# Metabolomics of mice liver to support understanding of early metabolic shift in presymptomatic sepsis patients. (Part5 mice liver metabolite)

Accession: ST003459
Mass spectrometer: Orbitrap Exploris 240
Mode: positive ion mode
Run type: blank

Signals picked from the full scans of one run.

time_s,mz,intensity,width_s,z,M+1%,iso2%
704,267.268,8.0e4,26,-,-,-
704,600.698,7.5e4,18,-,-,-
704,521.829,6.4e4,7,-,-,-
705,371.101,3.3e5,5,1,30,-
705,270.315,1.5e5,5,-,-,-
705,537.149,1.1e5,5,-,-,-
705,114.055,7.5e4,9,-,-,-
705,529.332,6.3e4,8,-,-,-
705,244.227,5.9e4,10,-,-,-
706,420.319,1.0e5,166,-,-,-
706,388.342,7.7e4,10,-,-,-
706,97.101,7.5e4,13,-,-,-
706,246.862,7.4e4,32,-,-,-
706,427.378,2.3e5,37,1,31,-
706,532.710,7.5e4,8,-,-,-
706,103.075,7.4e4,24,-,-,-
707,311.164,1.0e5,5,-,-,-
707,631.393,9.8e4,15,-,-,-
707,257.247,9.0e4,39,-,-,-
707,136.990,8.6e4,59,-,-,-
707,549.508,7.6e4,4,-,-,-
707,309.240,6.1e4,6,-,-,-
708,175.036,6.4e4,4,-,-,-
708,135.969,6.3e4,5,-,-,-
708,543.842,9.6e4,27,-,-,-
708,183.138,7.8e4,83,-,-,-
708,327.078,7.7e4,78,-,-,-
708,495.224,7.6e4,57,-,-,-
708,193.159,7.2e4,14,-,-,-
708,112.039,6.7e4,6,-,-,-
708,347.125,6.6e4,20,-,-,-
709,774.557,5.7e4,3,-,-,-
709,355.287,5.7e4,7,-,-,-
710,512.795,9.4e4,160,-,-,-
710,535.335,8.9e4,52,-,-,-
710,125.032,7.6e4,45,-,-,-
710,249.206,7.5e4,14,-,-,-
710,184.133,5.9e4,9,-,-,-
710,595.371,5.8e4,3,-,-,-
710,233.175,5.7e4,9,-,-,-
710,369.384,2.2e5,8,-,-,-
710,213.160,9.4e4,49,-,-,-
710,359.243,8.3e4,61,-,-,-
710,365.303,6.7e4,24,-,-,-
710,89.964,6.3e4,11,-,-,-
710,521.773,6.3e4,8,-,-,-
710,229.143,6.1e4,7,-,-,-
710,225.185,5.4e4,10,-,-,-
711,271.206,1.0e5,5,-,-,-
711,297.242,9.1e4,23,-,-,-
711,215.126,6.7e4,8,-,-,-
711,481.891,6.4e4,24,-,-,-
711,155.047,6.0e4,9,-,-,-
712,730.532,1.4e5,7,-,-,-
712,206.988,7.3e4,5,-,-,-
712,135.102,7.1e4,18,-,-,-
712,684.203,6.5e4,14,-,-,-
712,220.935,5.8e4,7,-,-,-
712,141.001,5.8e4,9,-,-,-
712,313.237,5.4e4,5,-,-,-
712,181.987,5.6e4,5,-,-,-
713,521.829,8.0e4,18,-,-,-
713,326.147,6.9e4,20,-,-,-
713,199.133,6.8e4,10,-,-,-
713,440.268,5.3e4,4,-,-,-
714,527.435,2.5e5,8,-,-,-
714,573.358,9.3e4,20,-,-,-
714,380.337,7.6e4,62,-,-,-
714,103.050,7.4e4,10,-,-,-
714,70.073,7.1e4,70,-,-,-
714,88.022,6.8e4,9,-,-,-
715,377.229,2.0e5,6,-,-,-
715,686.505,1.6e5,9,1,50,-
715,477.301,9.1e4,64,-,-,-
715,127.075,7.6e4,7,-,-,-
715,218.211,6.9e4,6,-,-,-
715,402.358,6.0e4,9,-,-,-
715,343.296,5.7e4,7,-,-,-
716,483.408,1.9e5,9,-,-,-
716,270.279,1.5e5,7,-,-,-
716,267.231,7.4e4,7,-,-,-
716,361.222,7.2e4,4,-,-,-
716,131.070,6.9e4,25,-,-,-
716,213.185,6.7e4,20,-,-,-
716,281.211,6.5e4,11,-,-,-
716,93.070,5.4e4,7,-,-,-
716,148.097,7.4e4,16,-,-,-
716,183.174,7.2e4,16,-,-,-
716,472.780,6.6e4,10,-,-,-
716,253.142,6.5e4,7,-,-,-
717,517.778,8.6e4,73,-,-,-
717,595.372,8.0e4,7,-,-,-
717,230.183,7.5e4,30,-,-,-
718,642.479,2.5e5,9,1,39,-
718,303.253,7.7e4,3,-,-,-
718,154.123,6.8e4,30,-,-,-
718,331.889,6.8e4,13,-,-,-
718,337.932,5.5e4,10,-,-,-
718,190.988,7.7e4,108,-,-,-
718,503.799,7.3e4,18,-,-,-
718,150.112,7.1e4,7,-,-,-
718,187.133,6.6e4,14,-,-,-
718,528.768,6.4e4,6,-,-,-
718,152.969,6.3e4,20,-,-,-
718,538.539,5.3e4,5,-,-,-
719,200.164,8.4e4,15,-,-,-
719,153.127,7.9e4,24,-,-,-
719,322.272,7.7e4,5,-,-,-
719,760.463,7.0e4,5,-,-,-
719,172.170,6.9e4,16,-,-,-
719,113.096,5.7e4,3,-,-,-
719,300.290,4.0e5,5,1,25,-
719,388.394,2.4e5,7,-,-,-
719,271.206,1.0e5,5,-,-,-
719,267.268,6.4e4,18,-,-,-
719,237.221,6.2e4,8,-,-,-
720,114.055,6.5e4,12,-,-,-
720,469.296,6.0e4,11,-,-,-
720,229.143,5.7e4,6,-,-,-
721,598.452,3.3e5,9,1,34,-
721,533.280,1.6e5,6,1,41,-
721,337.272,8.2e4,40,-,-,-
721,579.361,7.9e4,9,-,-,-
721,434.852,7.6e4,90,-,-,-
721,96.044,7.5e4,22,-,-,-
721,215.126,5.9e4,6,-,-,-
721,394.353,2.4e5,17,1,31,-
721,112.039,7.3e4,10,-,-,-
721,313.177,6.8e4,4,-,-,-
721,537.463,5.5e4,9,-,-,-
722,319.284,7.5e4,6,-,-,-
722,415.211,6.8e4,8,-,-,-
722,246.178,6.5e4,11,-,-,-
722,202.144,5.3e4,6,-,-,-
723,103.050,8.0e4,6,-,-,-
723,185.154,5.8e4,10,-,-,-
723,538.539,7.2e4,8,-,-,-
723,142.123,5.9e4,7,-,-,-
723,199.133,5.3e4,6,-,-,-
724,237.185,7.5e4,28,-,-,-
724,320.920,6.2e4,9,-,-,-
724,431.777,5.9e4,6,-,-,-
725,207.159,6.6e4,11,-,-,-
725,470.812,6.6e4,9,-,-,-
725,187.096,5.7e4,7,-,-,-
725,554.429,3.0e5,9,-,-,-
725,565.855,6.7e4,8,-,-,-
725,88.022,6.6e4,4,-,-,-
725,143.107,5.7e4,8,-,-,-
725,88.087,5.3e4,7,-,-,-
726,388.342,1.3e5,6,-,-,-
726,513.322,1.0e5,111,-,-,-
726,528.768,7.9e4,26,-,-,-
727,99.080,7.4e4,22,-,-,-
727,315.134,7.1e4,5,-,-,-
727,127.112,7.0e4,18,-,-,-
727,343.296,6.9e4,5,-,-,-
727,804.489,6.6e4,20,-,-,-
727,521.772,6.1e4,7,-,-,-
727,746.562,1.2e5,6,-,-,-
727,135.969,6.4e4,6,-,-,-
728,244.191,8.1e4,13,-,-,-
728,291.195,7.1e4,13,-,-,-
728,148.097,6.8e4,5,-,-,-
728,129.048,5.8e4,10,-,-,-
728,158.118,5.3e4,5,-,-,-
729,113.096,7.2e4,7,-,-,-
729,233.175,6.6e4,26,-,-,-
729,702.537,1.5e5,8,1,41,-
729,135.102,7.5e4,5,-,-,-
729,557.348,7.1e4,9,-,-,-
729,337.932,5.8e4,5,-,-,-
730,510.400,3.4e5,9,1,23,-
730,369.384,9.3e4,18,-,-,-
730,297.242,6.5e4,5,-,-,-
730,326.147,6.4e4,9,-,-,-
730,336.311,6.2e4,6,-,-,-
730,719.704,6.1e4,6,-,-,-
731,150.112,6.5e4,15,-,-,-
731,133.959,6.0e4,6,-,-,-
731,730.531,7.8e4,5,-,-,-
731,193.159,6.3e4,9,-,-,-
732,658.510,1.8e5,7,-,-,-
732,88.022,7.6e4,10,-,-,-
732,347.125,5.9e4,8,-,-,-
732,141.001,5.6e4,11,-,-,-
732,111.044,5.3e4,5,-,-,-
733,344.316,1.7e5,6,-,-,-
733,313.310,7.0e4,63,-,-,-
733,184.133,6.4e4,18,-,-,-
733,466.374,1.9e5,11,-,-,-
733,109.065,8.7e4,45,-,-,-
733,143.070,7.8e4,37,-,-,-
733,123.055,6.3e4,7,-,-,-
733,440.268,5.5e4,5,-,-,-
734,474.415,1.2e5,31,-,-,-
734,267.230,1.0e5,14,-,-,-
734,185.154,7.5e4,20,-,-,-
734,237.221,6.8e4,5,-,-,-
734,631.393,6.8e4,13,-,-,-
